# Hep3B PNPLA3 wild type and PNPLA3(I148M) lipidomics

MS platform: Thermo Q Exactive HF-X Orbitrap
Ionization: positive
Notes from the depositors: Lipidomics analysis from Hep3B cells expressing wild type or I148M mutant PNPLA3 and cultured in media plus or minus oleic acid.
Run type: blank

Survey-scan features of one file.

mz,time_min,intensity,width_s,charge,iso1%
549.4816,17.18,1.1e5,7,-,-
536.5229,17.18,1.0e5,17,-,-
821.6030,17.18,9.0e4,14,-,-
741.5779,17.19,1.3e5,64,-,-
523.4514,17.19,1.0e5,15,-,-
815.7785,17.19,1.0e5,13,-,-
299.2213,17.19,9.6e4,12,-,-
508.9963,17.19,9.5e4,14,-,-
695.6451,17.19,8.5e4,10,-,-
647.4584,17.19,8.3e4,6,-,-
748.5703,17.19,7.7e4,8,-,-
592.5673,17.21,1.6e5,104,-,-
521.5053,17.21,1.2e5,30,-,-
528.4372,17.21,1.2e5,16,-,-
751.6324,17.22,1.6e5,63,-,-
447.3443,17.22,1.1e5,7,-,-
482.3242,17.22,8.5e4,7,-,-
646.6328,17.24,1.1e5,32,-,-
684.2032,17.24,1.1e5,19,-,-
299.2579,17.24,1.1e5,10,-,-
633.6300,17.24,9.9e4,5,-,-
428.3849,17.24,8.5e4,8,-,-
577.5130,17.25,1.3e5,22,-,-
335.2201,17.25,1.2e5,33,-,-
327.0779,17.25,1.1e5,17,-,-
539.5416,17.25,1.0e5,14,-,-
309.2044,17.25,8.6e4,6,-,-
279.1585,17.27,1.2e5,17,-,-
221.1536,17.27,1.1e5,13,-,-
216.1958,17.27,1.0e5,14,-,-
288.1803,17.27,8.8e4,8,-,-
672.4928,17.27,8.2e4,8,-,-
742.6820,17.28,1.2e5,7,-,-
784.7296,17.28,1.2e5,8,-,-
804.7175,17.28,9.1e4,6,-,-
231.1589,17.30,1.0e5,5,-,-
225.1847,17.31,1.1e5,13,-,-
272.2582,17.31,1.1e5,8,-,-
275.1174,17.31,1.0e5,9,-,-
261.9610,17.33,1.7e5,147,-,-
244.1542,17.33,1.5e5,40,-,-
402.3363,17.33,1.4e5,29,-,-
203.0590,17.33,1.4e5,22,-,-
281.1727,17.33,1.2e5,27,-,-
273.0618,17.33,1.1e5,10,-,-
392.2873,17.33,1.0e5,8,-,-
748.6673,17.34,1.7e5,13,-,-
309.2268,17.34,1.4e5,9,-,-
200.0957,17.34,1.1e5,11,-,-
204.1230,17.34,1.0e5,33,-,-
348.2013,17.34,9.3e4,13,-,-
258.2064,17.34,9.3e4,13,-,-
430.9138,17.34,9.1e4,6,-,-
228.0735,17.36,1.3e5,24,-,-
232.1807,17.36,1.3e5,39,-,-
478.3155,17.36,1.2e5,6,-,-
704.5432,17.36,1.2e5,21,-,-
302.7919,17.36,1.1e5,22,-,-
310.3106,17.36,9.3e4,14,-,-
401.3523,17.36,8.7e4,6,-,-
360.3233,17.37,1.6e5,245,-,-
1066.9837,17.37,1.4e5,5,-,-
1002.9083,17.37,1.4e5,159,-,-
254.0311,17.39,1.7e5,81,-,-
327.2512,17.39,1.7e5,127,-,-
616.4898,17.39,1.4e5,22,-,-
630.4782,17.39,1.3e5,8,-,-
302.2324,17.40,1.2e5,59,-,-
425.3651,17.40,1.1e5,25,-,-
412.3210,17.40,9.3e4,8,-,-
496.3847,17.42,1.1e5,9,-,-
255.2316,17.45,1.1e5,8,-,-
207.1590,17.45,1.1e5,6,-,-
314.1465,17.45,9.7e4,11,-,-
418.3311,17.45,9.3e4,7,-,-
748.6816,17.46,1.7e5,34,-,-
820.7124,17.46,1.2e5,12,-,-
801.7266,17.46,1.1e5,32,-,-
299.2578,17.46,9.5e4,7,-,-
647.6453,17.48,1.8e5,5,-,-
263.1165,17.48,1.4e5,6,-,-
262.0502,17.48,1.3e5,10,-,-
864.6252,17.48,1.3e5,36,-,-
784.7291,17.48,1.2e5,14,-,-
1008.9509,17.48,1.1e5,8,-,-
540.4108,17.48,1.1e5,52,-,-
269.0743,17.48,1.0e5,13,-,-
630.5059,17.48,9.8e4,9,-,-
608.3863,17.48,9.6e4,5,-,-
302.1960,17.49,1.3e5,63,-,-
383.2040,17.49,1.2e5,46,-,-
539.5417,17.49,1.2e5,12,-,-
464.3571,17.49,1.2e5,36,-,-
705.5898,17.49,1.1e5,9,-,-
983.2773,17.49,7.9e4,9,-,-
457.3498,17.51,1.4e5,41,-,-
493.4738,17.51,1.3e5,41,-,-
695.6443,17.51,1.3e5,8,-,-
274.2010,17.51,1.3e5,9,-,-
745.6972,17.52,2.0e5,20,-,-
1264.1911,17.52,2.0e5,7,-,-
547.0721,17.52,8.9e4,4,-,-
364.3053,17.54,9.8e4,8,-,-
213.0046,17.55,1.7e5,101,-,-
535.5025,17.55,1.4e5,34,-,-
805.6074,17.55,1.4e5,25,-,-
1022.8338,17.55,1.2e5,14,-,-
253.1797,17.55,9.7e4,4,-,-
319.2842,17.57,1.2e5,37,-,-
288.2532,17.57,1.2e5,7,-,-
260.1855,17.57,1.2e5,13,-,-
239.1275,17.57,1.0e5,13,-,-
307.2246,17.58,1.7e5,132,-,-
975.9439,17.58,1.7e5,5,-,-
237.1849,17.58,1.3e5,22,-,-
742.6824,17.58,1.1e5,13,-,-
444.1866,17.58,1.1e5,6,-,-
377.3259,17.58,1.0e5,25,-,-
299.2581,17.58,1.0e5,6,-,-
745.6901,17.60,1.5e5,5,-,-
309.2269,17.60,1.3e5,17,-,-
218.1387,17.60,1.2e5,6,-,-
620.5983,17.60,1.2e5,54,-,-
681.6853,17.60,1.1e5,16,-,-
483.2718,17.60,1.1e5,14,-,-
579.5147,17.60,1.0e5,8,-,-
230.1385,17.60,9.0e4,8,-,-
564.3591,17.61,1.7e5,52,-,-
255.1953,17.61,1.4e5,17,-,-
699.6381,17.61,1.4e5,231,-,-
392.2876,17.61,1.2e5,13,-,-
432.2380,17.61,1.0e5,15,-,-
243.0193,17.63,1.7e5,361,-,-
316.2482,17.63,1.3e5,5,-,-
521.5056,17.63,1.3e5,36,-,-
748.6647,17.63,1.3e5,11,-,-
552.2437,17.63,1.2e5,47,-,-
303.1800,17.63,1.1e5,16,-,-
314.1466,17.63,1.1e5,17,-,-
492.3659,17.63,1.1e5,42,-,-
259.2056,17.63,1.0e5,7,-,-
322.2718,17.63,9.2e4,5,-,-
285.1694,17.63,9.1e4,4,-,-
284.2947,17.64,1.1e5,26,-,-
909.2579,17.66,1.1e5,6,-,-
293.2102,17.66,1.0e5,23,-,-
266.1382,17.66,1.0e5,5,-,-
241.1223,17.66,1.0e5,25,-,-
228.0736,17.66,1.0e5,6,-,-
231.1591,17.66,9.8e4,10,-,-
482.3247,17.66,9.4e4,6,-,-
353.2489,17.66,9.3e4,13,-,-
982.2759,17.67,1.3e5,5,-,-
260.1534,17.67,1.2e5,32,-,-
650.6640,17.67,1.1e5,13,-,-
302.2323,17.67,1.1e5,5,-,-
812.6970,17.69,2.0e5,4,-,-
586.4523,17.69,1.1e5,9,-,-
200.0958,17.69,1.1e5,10,-,-
992.9528,17.69,1.1e5,13,-,-
539.4472,17.69,1.1e5,7,-,-
821.6026,17.69,1.0e5,17,-,-
707.0808,17.69,8.8e4,11,-,-
316.2845,17.70,1.3e5,61,-,-
277.2161,17.70,1.2e5,16,-,-
751.6327,17.70,1.1e5,9,-,-
325.2726,17.70,1.1e5,12,-,-
433.3307,17.70,1.1e5,7,-,-
271.2265,17.70,1.0e5,15,-,-
263.1166,17.70,1.0e5,32,-,-
409.3712,17.72,1.7e5,147,-,-
792.6019,17.72,1.2e5,17,-,-
714.6894,17.72,1.2e5,18,-,-
247.0925,17.72,1.1e5,29,-,-
784.7296,17.72,1.1e5,15,-,-
203.0591,17.72,1.1e5,17,-,-
392.2872,17.72,1.1e5,5,-,-
804.7175,17.72,9.2e4,22,-,-
311.2207,17.72,7.8e4,7,-,-
689.6394,17.73,1.2e5,37,-,-
558.4214,17.73,1.1e5,19,-,-
294.2427,17.73,9.9e4,15,-,-
981.8979,17.75,1.5e5,4,-,-
241.1797,17.75,1.2e5,20,-,-
348.2015,17.75,1.0e5,12,-,-
316.2480,17.75,1.0e5,12,-,-
413.3242,17.75,8.4e4,11,-,-
1025.9341,17.76,1.4e5,9,-,-
508.9960,17.76,8.5e4,16,-,-
562.5751,17.76,8.2e4,8,-,-
539.5422,17.78,1.3e5,10,-,-
444.1863,17.78,1.2e5,17,-,-
762.6997,17.78,1.2e5,7,-,-
745.6964,17.80,2.0e5,14,-,-
759.7153,17.80,1.3e5,30,-,-
311.2943,17.80,1.3e5,18,-,-
308.2430,17.80,1.2e5,14,-,-
762.5564,17.80,1.1e5,17,-,-
211.1692,17.80,1.0e5,7,-,-
722.5277,17.81,1.7e5,46,-,-
